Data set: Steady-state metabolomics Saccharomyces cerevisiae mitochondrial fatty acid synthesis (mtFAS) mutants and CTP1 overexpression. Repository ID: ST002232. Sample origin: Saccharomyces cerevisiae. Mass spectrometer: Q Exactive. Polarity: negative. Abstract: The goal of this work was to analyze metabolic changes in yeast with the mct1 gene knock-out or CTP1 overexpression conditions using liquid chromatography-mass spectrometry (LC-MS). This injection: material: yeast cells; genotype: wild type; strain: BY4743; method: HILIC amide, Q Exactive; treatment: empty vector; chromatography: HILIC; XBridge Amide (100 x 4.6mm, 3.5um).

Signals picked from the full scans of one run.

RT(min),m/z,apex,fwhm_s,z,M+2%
8.68,99.046,2.3e6,21,-,-
8.68,221.011,1.4e6,6,-,-
8.68,218.103,6.7e6,7,-,-
8.68,102.028,4.2e6,30,-,-
8.68,188.100,2.6e6,6,-,-
8.69,121.041,2.3e6,6,-,-
8.69,133.052,2.1e6,2,-,-
8.69,141.020,3.1e6,2,-,-
8.70,83.014,5.9e6,6,-,-
8.71,127.004,2.2e6,2,-,-
8.71,148.052,4.9e6,6,-,-
8.71,135.032,1.9e6,16,-,-
8.71,351.141,6.9e6,6,1,-
8.71,212.093,4.4e6,7,-,-
8.71,179.063,2.2e6,5,-,-
8.71,248.078,1.9e6,6,-,-
8.71,146.046,1.6e6,4,-,-
8.71,242.104,1.5e6,13,-,-
8.71,426.108,1.4e6,7,-,-
8.72,230.103,8.9e6,7,-,-
8.72,232.094,8.8e6,6,1,-
8.72,270.146,7.2e6,3,1,-
8.72,145.062,6.1e6,4,-,-
8.72,424.146,5.4e6,7,-,-
8.72,192.088,4.8e6,8,-,-
8.72,260.114,4.5e6,4,1,-
8.72,171.041,1.7e6,3,-,-
8.72,366.121,1.5e6,7,-,-
8.72,189.088,6.4e6,5,1,-
8.72,159.078,5.2e6,5,-,-
8.72,190.073,2.4e6,16,-,-
8.72,131.047,1.9e6,4,-,-
8.73,135.032,1.5e6,9,-,-
8.74,127.004,1.5e6,3,-,-
8.75,246.110,3.3e6,7,-,-
8.75,133.052,2.5e6,4,-,-
8.75,109.041,6.7e6,5,-,-
8.76,238.093,4.1e6,9,1,-
8.77,91.030,6.9e6,7,-,-
8.77,83.025,5.8e6,7,-,-
8.78,146.083,2.6e6,9,-,-
8.78,131.047,1.7e6,3,-,-
8.78,132.868,2.0e6,2,-,-
8.78,152.047,1.6e6,33,-,-
8.78,319.115,1.8e6,7,-,-
8.78,135.020,1.5e6,27,-,-
8.79,119.025,3.2e6,29,-,-
8.79,99.020,1.8e6,24,-,-
8.79,193.073,1.5e6,7,-,-
8.80,141.020,1.8e6,2,-,-
8.81,150.031,1.8e6,8,-,-
8.81,122.036,5.7e6,29,-,-
8.81,95.025,2.7e6,111,-,-
8.81,123.020,1.8e6,29,-,-
8.81,176.047,1.8e6,23,-,-
8.81,230.068,1.5e6,10,-,-
8.81,203.058,1.4e6,16,-,-
8.81,173.047,3.1e6,79,-,-
8.81,177.078,2.3e6,28,-,-
8.81,108.021,2.3e6,23,-,-
8.81,205.073,2.0e6,85,-,-
8.81,158.036,1.7e6,92,-,-
8.82,109.041,9.4e6,4,-,-
8.82,107.037,9.2e6,26,1,-
8.82,121.052,7.2e6,45,-,-
8.82,83.025,5.7e6,2,-,-
8.82,124.052,4.8e6,76,-,-
8.82,163.063,4.6e6,91,-,-
8.82,107.026,3.6e6,77,-,-
8.82,149.047,2.5e6,4,-,-
8.82,82.030,2.1e6,6,-,-
8.82,110.036,1.9e6,92,-,-
8.82,272.078,1.6e6,20,-,-
8.82,82.041,1.6e6,13,-,-
8.82,379.172,1.4e6,8,-,-
8.83,91.030,9.2e6,5,-,-
8.83,136.052,4.6e6,94,-,-
8.83,121.041,3.3e6,98,-,-
8.83,164.047,2.4e6,95,-,-
8.86,187.063,3.4e6,98,-,-
8.86,149.047,2.3e6,4,-,-
8.88,145.052,9.2e6,39,-,-
8.88,216.089,2.0e6,81,-,-
8.88,228.089,1.9e6,88,-,-
8.88,225.090,1.9e6,42,-,-
8.88,161.084,1.8e6,49,-,-
8.88,131.047,1.8e6,8,-,-
8.94,339.096,3.0e6,12,-,-
8.94,199.063,1.6e6,45,-,-
8.95,82.030,2.2e6,3,-,-
8.98,83.025,5.6e6,4,-,-
8.98,82.030,2.2e6,2,-,-
8.99,352.064,2.6e6,11,-,-
8.99,365.090,1.5e6,8,-,-
9.00,83.025,4.8e6,1,-,-
9.02,82.030,2.2e6,2,-,-
9.05,366.109,3.2e6,3,-,-
9.06,82.030,1.9e6,2,-,-
9.09,118.041,7.6e6,70,-,-
9.09,83.025,6.4e6,12,-,-
9.09,116.026,4.7e6,70,-,-
9.09,133.052,4.3e6,84,-,-
9.09,133.041,2.8e6,100,-,-
9.09,149.047,2.3e6,82,-,-
9.09,108.057,2.0e6,16,-,-
9.09,174.067,2.0e6,81,-,-
9.09,81.046,1.6e6,44,-,-
9.09,82.041,1.6e6,12,-,-
9.09,182.047,1.4e6,32,-,-
9.09,147.068,3.7e6,77,-,-
9.09,173.083,3.0e6,39,-,-
9.09,172.063,2.9e6,42,1,-
9.09,189.078,2.9e6,81,-,-
9.09,172.052,1.6e6,85,-,-
9.11,171.068,9.2e6,39,-,-
9.11,157.052,8.6e6,39,-,-
9.11,148.052,7.0e6,89,-,-
9.11,159.068,5.8e6,70,-,-
9.11,131.037,5.7e6,6,-,-
9.11,90.010,4.6e6,47,-,-
9.11,156.057,3.5e6,39,-,-
9.11,183.068,3.4e6,32,-,-
9.11,198.079,3.2e6,70,-,-
9.11,162.068,3.1e6,89,-,-
9.11,89.015,2.9e6,59,-,-
9.11,210.079,2.9e6,32,-,-
9.11,142.041,2.6e6,39,-,-
9.11,185.083,2.6e6,39,-,-
9.11,169.052,2.5e6,15,-,-
9.11,115.031,2.2e6,32,-,-
9.11,135.057,1.8e6,78,-,-
9.11,158.073,1.7e6,23,-,-
9.11,213.090,1.7e6,62,-,-
9.11,237.090,1.6e6,7,-,-
9.16,416.120,2.2e6,12,-,-
9.17,119.025,2.2e6,2,-,-
9.18,146.073,3.8e6,49,-,-
9.18,92.026,3.7e6,91,-,-
9.18,160.052,3.4e6,96,-,-
9.18,82.030,2.3e6,4,-,-
9.22,334.070,3.7e6,18,-,-
9.23,117.022,1.5e6,2,-,-
9.25,82.030,2.1e6,2,-,-
9.25,298.093,1.5e6,13,-,-
9.25,83.025,6.3e6,13,-,-
9.25,119.025,2.9e6,69,-,-
9.25,97.041,1.4e6,98,-,-
9.27,361.089,4.2e6,12,-,-
9.27,291.092,3.8e6,15,-,-
9.30,82.030,2.1e6,3,-,-
9.33,105.046,6.6e6,69,-,-
9.33,82.030,2.3e6,2,-,-
9.34,131.037,6.7e6,2,-,-
9.34,144.057,5.6e6,49,1,-
9.34,150.068,4.1e6,70,-,-
9.34,82.030,2.3e6,2,-,-
9.34,155.037,2.2e6,32,-,-
9.34,82.041,1.6e6,11,-,-
9.37,131.037,5.5e6,4,-,-
9.37,93.010,3.5e6,80,-,-
9.41,82.030,2.5e6,1,-,-
9.43,257.028,3.2e6,11,-,-
9.43,117.022,1.6e6,16,-,-
9.44,82.030,1.9e6,2,-,-
9.46,82.030,2.0e6,1,-,-
9.46,131.037,5.0e6,3,-,-
9.49,586.096,7.1e6,16,1,-
9.49,82.030,2.1e6,2,-,-
9.49,83.025,5.8e6,8,-,-
9.51,82.030,1.9e6,1,-,-
9.52,486.158,1.5e6,15,-,-
9.56,82.030,2.2e6,3,-,-
9.58,120.057,9.1e6,49,-,-
9.58,83.025,6.3e6,6,-,-
9.58,131.037,6.1e6,7,-,-
9.58,123.057,3.4e6,70,-,-
9.58,82.030,2.4e6,1,-,-
9.63,88.043,2.1e6,4,-,-
9.64,82.030,2.2e6,7,-,-
9.64,81.046,1.7e6,29,-,-
9.66,179.056,2.4e6,4,-,-
9.67,88.043,2.8e6,2,-,-
9.67,175.073,1.6e6,9,-,-
9.69,170.046,1.8e6,13,-,-
9.69,116.036,2.3e6,15,-,-
9.70,128.036,4.1e6,19,1,-
9.70,145.099,1.5e6,13,-,-
9.72,131.037,6.8e6,21,-,-
9.72,134.036,6.4e6,101,-,-
9.72,186.079,3.5e6,77,1,-
9.72,146.036,3.0e6,98,-,-
9.72,201.078,2.2e6,79,-,-
9.72,184.063,2.1e6,71,-,-
9.72,138.068,1.5e6,11,-,-
9.75,88.043,3.4e6,1,-,-
9.75,387.141,3.0e6,11,1,-
9.75,486.210,4.4e6,11,-,-
9.75,114.056,2.4e6,32,-,-
9.75,311.038,1.6e6,18,-,-
9.76,109.041,9.8e6,34,-,-
9.76,82.030,1.8e6,2,-,-
9.77,83.025,4.3e6,2,-,-
9.77,341.099,1.5e6,10,-,-
9.78,336.067,4.8e6,14,-,-
9.78,134.062,3.4e6,14,-,-
9.78,335.073,2.1e6,13,1,-
9.78,398.019,1.9e6,8,-,-
9.79,179.055,4.3e6,11,-,-
9.80,597.194,1.9e6,9,-,-
9.81,83.025,5.5e6,3,-,-
9.81,82.030,2.4e6,2,-,-
9.82,344.099,3.3e6,13,-,-
9.82,85.005,2.7e6,137,-,-
9.85,83.025,4.5e6,2,-,-
9.85,307.123,3.0e6,22,1,-
9.86,82.030,1.9e6,5,-,-
9.89,120.021,2.1e6,87,-,-
9.91,83.025,5.6e6,6,-,-
9.91,82.030,2.1e6,1,-,-
9.91,82.041,1.5e6,4,-,-
9.95,82.030,1.6e6,3,-,-
9.99,132.868,3.4e6,15,-,-
9.99,147.030,2.2e6,6,-,-
9.99,134.865,1.7e6,15,-,-
9.99,83.025,5.1e6,2,-,-
9.99,179.056,2.0e6,51,-,-
10.00,119.055,5.5e6,16,-,-
10.02,412.087,4.3e6,10,-,-
10.02,414.083,1.8e6,9,-,-
10.03,83.025,6.3e6,6,-,-
10.03,293.029,5.6e6,14,1,40
10.03,82.041,1.7e6,6,-,-
10.04,275.065,2.3e6,16,-,-
10.04,486.158,2.0e6,11,1,-
10.05,460.168,1.7e6,14,1,-
10.06,259.091,6.1e6,16,-,-
10.07,115.921,2.5e6,12,-,-
10.09,82.030,1.4e6,1,-,-
10.13,82.030,1.9e6,3,-,-
10.16,83.025,5.2e6,4,-,-
10.16,107.026,3.1e6,39,-,-
10.17,82.030,2.2e6,1,-,-
10.17,131.037,6.4e6,19,-,-
10.18,82.030,1.9e6,2,-,-
10.21,83.025,4.1e6,2,-,-
10.23,83.025,4.1e6,2,-,-
10.27,82.030,1.6e6,6,-,-
10.32,83.025,4.8e6,5,-,-
10.33,109.041,8.1e6,2,-,-
10.33,82.030,1.9e6,3,-,-
10.35,130.051,2.6e6,14,1,-
10.35,287.054,8.8e6,15,-,-
10.35,261.073,1.7e6,16,-,-
10.37,109.041,6.9e6,4,-,-
10.41,242.080,4.5e6,13,1,-
10.41,109.041,7.3e6,2,-,-
10.42,120.057,6.0e6,33,-,-
10.48,82.030,1.6e6,1,-,-
10.48,109.041,6.7e6,2,-,-
10.48,83.025,4.3e6,12,-,-
10.53,74.027,2.3e6,13,-,-
10.54,109.041,6.9e6,9,-,-
10.55,78.959,1.8e6,28,-,-
10.55,292.104,3.2e6,21,1,-
10.55,136.892,1.8e6,18,-,-
10.56,134.895,6.2e6,20,-,-
10.57,82.030,1.4e6,3,-,-
10.58,258.182,3.3e6,17,-,-
10.60,164.039,8.6e6,14,-,-
10.61,404.105,3.5e6,14,-,-
10.63,377.086,1.8e6,15,-,-
10.66,109.041,7.0e6,14,-,-
10.66,82.030,1.5e6,3,-,-
10.71,178.885,2.3e6,7,-,-
10.71,194.906,2.3e6,20,-,-
10.72,231.099,3.1e6,8,1,-
10.72,380.029,2.4e6,9,1,-
10.72,300.018,1.6e6,9,-,-
10.73,83.025,3.8e6,7,-,-
10.73,441.034,1.8e6,8,-,-
10.74,128.040,5.0e6,3,-,-
10.74,337.125,3.7e6,11,-,-
10.76,146.040,1.5e6,2,-,-
10.77,224.926,1.7e6,7,-,-
10.78,488.162,8.1e6,10,1,-
10.78,281.107,2.6e6,16,-,-
10.78,467.117,2.5e6,8,1,-
10.79,267.011,3.9e6,11,-,-
10.79,146.053,1.7e6,3,-,-
10.79,113.025,2.2e6,32,-,-
10.80,168.028,2.1e6,19,-,-
10.80,129.039,8.4e6,4,-,-
10.80,107.037,2.4e6,1,-,-
10.80,146.065,2.1e6,3,-,-
10.80,82.030,1.6e6,3,-,-
10.82,146.040,4.0e6,5,-,-
10.85,146.065,3.7e6,3,-,-
10.85,487.178,2.9e6,7,-,-
10.86,82.030,1.9e6,4,-,-
10.87,133.019,2.4e6,11,-,-
10.87,134.018,1.5e6,9,-,-
10.88,130.042,4.9e6,2,-,-
10.88,131.037,3.0e6,2,-,-
10.88,82.030,2.4e6,2,-,-
10.89,146.066,4.9e6,8,-,-
10.89,438.071,3.1e6,6,-,-
10.89,125.036,3.2e6,14,-,-
10.90,130.088,8.9e6,99,-,-
10.90,185.057,2.2e6,3,-,-
10.90,411.082,1.9e6,6,-,-
10.90,167.047,1.8e6,2,-,-
10.90,144.031,1.6e6,2,-,-
10.90,158.046,1.5e6,12,-,-
10.90,176.057,1.4e6,11,-,-
10.90,348.035,2.4e6,10,-,-
10.90,96.961,1.6e6,10,-,-
10.90,129.044,1.5e6,3,-,-
10.90,245.971,7.1e6,2,-,-
10.90,195.051,6.0e6,16,-,-
10.90,297.022,5.3e6,10,-,-
10.90,232.083,3.2e6,13,-,-
10.90,314.097,2.4e6,9,-,-
10.90,337.023,2.1e6,2,-,-
10.90,125.001,1.6e6,8,-,-
10.90,148.044,1.6e6,10,-,-
10.91,184.971,2.7e6,2,-,-
10.91,182.987,2.5e6,2,-,-
10.91,128.031,2.2e6,5,-,-
10.91,303.029,2.1e6,3,-,-
10.91,128.032,1.7e6,2,-,-
10.93,82.030,1.9e6,2,-,-
10.94,696.144,8.4e6,7,-,-
10.94,83.025,2.8e6,3,-,-
10.95,99.926,4.0e6,4,-,-
10.95,146.055,2.6e6,3,-,-
10.95,82.030,2.0e6,1,-,-
10.96,146.040,9.7e6,4,-,-
10.96,115.004,9.0e6,9,-,-
10.96,115.921,8.7e6,5,-,-
10.96,100.934,5.9e6,8,-,-
10.96,165.960,4.3e6,4,-,-
10.96,227.961,3.4e6,2,-,-
10.96,146.038,3.1e6,4,-,-
10.96,697.147,2.2e6,6,-,-
10.96,188.057,1.7e6,14,-,-
10.96,84.046,1.7e6,13,-,-
10.96,100.041,1.5e6,13,-,-
10.96,146.041,8.6e6,3,-,-
10.96,147.044,4.2e6,11,-,-
10.96,438.071,2.5e6,1,-,-
10.96,186.041,1.8e6,3,-,-
10.96,308.099,1.7e6,2,-,-
10.96,167.047,1.7e6,6,-,-
10.96,473.091,1.4e6,2,-,-
10.97,185.057,2.8e6,1,-,-
10.97,304.013,2.6e6,3,-,-
10.97,420.235,1.7e6,10,-,-
10.97,304.049,1.5e6,2,-,-
10.97,307.115,1.4e6,10,-,-
10.97,109.041,5.5e6,2,-,-
10.97,83.025,3.3e6,2,-,-
10.97,111.020,2.9e6,2,-,-
10.98,204.051,1.5e6,3,-,-
10.99,148.050,9.0e6,9,-,-
10.99,185.057,2.7e6,1,-,-
10.99,113.036,3.7e6,3,-,-
11.00,349.019,5.4e6,11,-,-
11.00,331.055,4.3e6,18,-,-
11.00,351.014,2.1e6,10,-,-
11.00,109.041,6.4e6,2,-,-
11.00,83.025,4.5e6,3,-,-
11.00,82.030,2.4e6,3,-,-
11.01,129.043,2.1e6,2,-,-
11.01,103.060,9.9e6,11,-,-
11.01,382.101,5.2e6,5,-,-
11.01,129.020,3.2e6,18,-,-
11.01,129.033,1.9e6,11,-,-
11.01,133.019,1.7e6,2,-,-
11.03,129.044,2.0e6,3,-,-
11.03,328.058,1.6e6,5,-,-
11.03,334.019,1.4e6,6,-,-
11.03,185.057,2.9e6,2,-,-
11.04,315.069,2.5e6,15,-,-
11.04,100.041,1.8e6,6,-,-
11.04,113.036,7.9e6,3,-,-
11.04,272.089,5.0e6,8,1,-
11.04,162.041,4.9e6,8,-,-
11.04,109.041,4.7e6,1,-,-
11.04,254.078,2.4e6,6,-,-
11.04,288.066,2.2e6,9,-,-
11.04,200.057,2.1e6,17,-,-
11.04,406.002,2.0e6,1,-,-
11.04,438.071,1.9e6,1,-,-
11.04,87.009,1.5e6,4,-,-
11.04,124.052,2.5e6,6,-,-
11.04,226.084,2.0e6,3,-,-
11.04,198.079,1.8e6,2,-,-
11.04,146.073,1.5e6,3,-,-
11.05,171.068,4.6e6,2,-,-
11.05,120.057,3.4e6,3,-,-
